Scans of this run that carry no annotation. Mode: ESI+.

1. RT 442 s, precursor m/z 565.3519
peak 102.0679 I=121, peak 124.0812 I=59, peak 133.0865 I=534, peak 155.0998 I=58, peak 177.1130 I=224, peak 199.1262 I=55, peak 221.1395 I=66, peak 427.3410 I=999

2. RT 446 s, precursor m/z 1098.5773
peak 419.2069 I=108, peak 569.2118 I=172, peak 591.3129 I=48, peak 609.3906 I=44, peak 703.4305 I=999, peak 811.9671 I=71, peak 813.4774 I=88, peak 853.5259 I=97, peak 899.6310 I=96, peak 946.6024 I=53, peak 965.7418 I=53, peak 987.4135 I=768, peak 1037.3234 I=61

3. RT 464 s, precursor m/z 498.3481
peak 104.0772 I=122, peak 105.1308 I=47, peak 184.0820 I=442, peak 185.0651 I=163, peak 186.0686 I=64, peak 478.4411 I=46, peak 479.4293 I=736, peak 480.4175 I=999

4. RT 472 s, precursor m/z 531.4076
peak 104.1075 I=417, peak 105.1107 I=105, peak 184.0743 I=999, peak 185.0779 I=249, peak 512.3945 I=106, peak 531.4008 I=65

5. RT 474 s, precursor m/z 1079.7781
peak 104.1075 I=644, peak 492.3102 I=999, peak 551.3841 I=452

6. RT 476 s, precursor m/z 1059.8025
peak 104.1074 I=675, peak 105.1104 I=108, peak 184.0741 I=999, peak 185.0776 I=171, peak 186.0784 I=64, peak 492.3100 I=45, peak 511.3912 I=55, peak 512.3936 I=99, peak 513.3965 I=62, peak 529.4016 I=436, peak 530.4048 I=573, peak 531.4077 I=449

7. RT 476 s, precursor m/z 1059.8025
peak 511.4045 I=122, peak 512.4349 I=175, peak 513.4210 I=52, peak 529.4210 I=866, peak 530.4449 I=999, peak 531.4385 I=396, peak 543.4263 I=63, peak 544.4541 I=74, peak 632.5495 I=169, peak 633.5029 I=304, peak 634.4948 I=124

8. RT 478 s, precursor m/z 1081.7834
peak 104.1076 I=999, peak 105.1107 I=165, peak 146.9831 I=68, peak 492.3101 I=625, peak 493.3134 I=717, peak 494.3166 I=433, peak 551.3839 I=293, peak 552.3864 I=436, peak 553.3887 I=259

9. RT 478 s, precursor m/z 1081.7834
peak 492.2711 I=182, peak 493.2838 I=208, peak 494.3589 I=92, peak 544.4939 I=82, peak 550.3931 I=40, peak 551.3443 I=697, peak 552.3550 I=999, peak 553.3878 I=706, peak 633.5095 I=65

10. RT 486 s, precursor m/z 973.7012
peak 346.3200 I=203, peak 469.3679 I=139, peak 486.3400 I=73, peak 487.3928 I=999

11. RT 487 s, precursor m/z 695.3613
peak 184.1005 I=652, peak 320.7928 I=349, peak 337.3302 I=208, peak 417.3615 I=285, peak 507.5468 I=198, peak 513.2814 I=541, peak 543.4327 I=334, peak 560.3941 I=367, peak 590.4077 I=185, peak 607.2698 I=340, peak 613.3945 I=459, peak 624.6168 I=195, peak 668.6989 I=207, peak 677.6717 I=999

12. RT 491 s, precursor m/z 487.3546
peak 346.4085 I=63, peak 347.4062 I=349, peak 469.4580 I=105, peak 470.4336 I=999

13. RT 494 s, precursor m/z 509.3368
peak 448.3041 I=892, peak 466.3502 I=999, peak 491.3498 I=174

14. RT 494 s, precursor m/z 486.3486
peak 314.3336 I=92, peak 323.9547 I=41, peak 345.3285 I=999

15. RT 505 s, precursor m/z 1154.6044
peak 324.2381 I=99, peak 626.4218 I=125, peak 853.3622 I=86, peak 889.8162 I=156, peak 893.6495 I=77, peak 899.6152 I=115, peak 920.6521 I=115, peak 965.5132 I=144, peak 996.7938 I=140, peak 1056.8055 I=88, peak 1069.5739 I=202, peak 1096.1160 I=316, peak 1135.9076 I=305, peak 1137.6799 I=999

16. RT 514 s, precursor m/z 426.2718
peak 105.0704 I=999, peak 106.0737 I=655, peak 107.0769 I=109, peak 331.1986 I=77

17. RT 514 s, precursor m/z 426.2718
peak 105.1200 I=130, peak 106.1389 I=91, peak 225.1347 I=193, peak 226.1314 I=383, peak 227.1296 I=180, peak 301.1978 I=175, peak 302.1639 I=856, peak 303.1716 I=999, peak 330.2300 I=42, peak 331.2258 I=100

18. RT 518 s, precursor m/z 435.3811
peak 109.1251 I=92, peak 131.1237 I=92, peak 133.0251 I=204, peak 151.1487 I=128, peak 184.2316 I=120, peak 218.1115 I=101, peak 239.2563 I=95, peak 322.1635 I=129, peak 324.1430 I=112, peak 376.3321 I=154, peak 377.3701 I=153, peak 379.2379 I=77, peak 417.3197 I=999, peak 418.3400 I=98

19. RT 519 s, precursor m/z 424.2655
peak 105.0600 I=112, peak 225.1318 I=348, peak 301.1940 I=999, peak 329.2143 I=71

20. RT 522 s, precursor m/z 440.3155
peak 397.2831 I=335, peak 421.4663 I=145, peak 422.3483 I=999

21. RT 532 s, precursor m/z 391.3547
peak 149.0580 I=999, peak 149.9896 I=490, peak 167.0882 I=427, peak 252.1114 I=227, peak 279.2755 I=220, peak 280.2293 I=410, peak 306.3162 I=246, peak 320.8260 I=186, peak 333.3100 I=273, peak 339.2389 I=192, peak 350.1523 I=245, peak 364.3880 I=242, peak 374.4512 I=908, peak 375.3365 I=606

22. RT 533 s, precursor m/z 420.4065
peak 108.0281 I=79, peak 117.1254 I=264, peak 126.0790 I=999, peak 251.1859 I=164, peak 297.1636 I=130, peak 298.2805 I=390, peak 310.3153 I=129, peak 333.4013 I=156, peak 362.7125 I=180, peak 378.3347 I=151, peak 389.4669 I=156, peak 397.7642 I=78, peak 402.3297 I=675, peak 403.4829 I=488

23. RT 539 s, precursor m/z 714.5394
peak 283.2615 I=833, peak 415.2646 I=76, peak 656.5000 I=48, peak 696.8819 I=205, peak 697.5775 I=999

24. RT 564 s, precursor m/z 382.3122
peak 131.1435 I=53, peak 159.1763 I=155, peak 197.2491 I=57, peak 283.2586 I=61, peak 284.2714 I=73, peak 297.1262 I=60, peak 300.2247 I=999, peak 309.3597 I=49, peak 322.0714 I=64, peak 323.3888 I=62, peak 337.6758 I=63, peak 363.4122 I=267, peak 364.2766 I=488, peak 365.3251 I=255

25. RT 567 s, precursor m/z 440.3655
peak 160.0390 I=80, peak 193.1142 I=67, peak 358.1562 I=94, peak 380.2209 I=82, peak 381.2180 I=62, peak 382.3547 I=151, peak 383.1513 I=51, peak 395.3054 I=77, peak 405.3911 I=138, peak 408.1588 I=62, peak 409.3530 I=69, peak 421.2554 I=92, peak 422.4547 I=999, peak 423.3643 I=590

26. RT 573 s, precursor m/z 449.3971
peak 239.2213 I=110, peak 282.2523 I=159, peak 323.3568 I=115, peak 346.4196 I=117, peak 367.2620 I=999, peak 375.3484 I=229, peak 389.3831 I=384, peak 392.6902 I=116, peak 401.1402 I=150, peak 403.4245 I=116, peak 413.4492 I=115, peak 431.4218 I=878, peak 432.4833 I=486, peak 433.2887 I=185

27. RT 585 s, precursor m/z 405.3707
peak 133.1202 I=169, peak 177.1619 I=119, peak 195.2055 I=580, peak 251.0894 I=116, peak 261.3024 I=246, peak 264.1139 I=130, peak 271.0581 I=205, peak 288.3259 I=163, peak 299.7585 I=311, peak 313.3682 I=197, peak 321.0737 I=124, peak 325.3805 I=155, peak 329.3858 I=204, peak 387.4568 I=999

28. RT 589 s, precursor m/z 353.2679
peak 97.1018 I=5, peak 128.9550 I=11, peak 281.2616 I=8, peak 322.3112 I=25, peak 333.8995 I=5, peak 336.3277 I=34, peak 353.2678 I=999

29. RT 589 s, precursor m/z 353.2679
peak 109.1222 I=71, peak 137.1120 I=50, peak 207.2124 I=47, peak 219.1286 I=63, peak 251.2475 I=85, peak 271.0691 I=123, peak 281.3137 I=98, peak 283.2871 I=59, peak 293.3055 I=64, peak 307.0736 I=47, peak 307.6845 I=52, peak 317.2909 I=90, peak 335.3259 I=633, peak 336.4052 I=999

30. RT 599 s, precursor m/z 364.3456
peak 253.2852 I=75, peak 254.2731 I=226, peak 271.3086 I=216, peak 272.2929 I=999, peak 289.3005 I=61, peak 290.2776 I=659, peak 345.3268 I=156, peak 346.3589 I=543

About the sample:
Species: Homo sapiens
Mass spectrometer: LTQ Orbitrap Velos
Study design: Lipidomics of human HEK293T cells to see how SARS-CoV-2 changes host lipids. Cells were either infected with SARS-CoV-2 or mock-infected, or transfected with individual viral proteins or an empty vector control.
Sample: time: 48 h; treatment: viral protein NSP7 plasmid; strain: HEK293T; material: cells
Data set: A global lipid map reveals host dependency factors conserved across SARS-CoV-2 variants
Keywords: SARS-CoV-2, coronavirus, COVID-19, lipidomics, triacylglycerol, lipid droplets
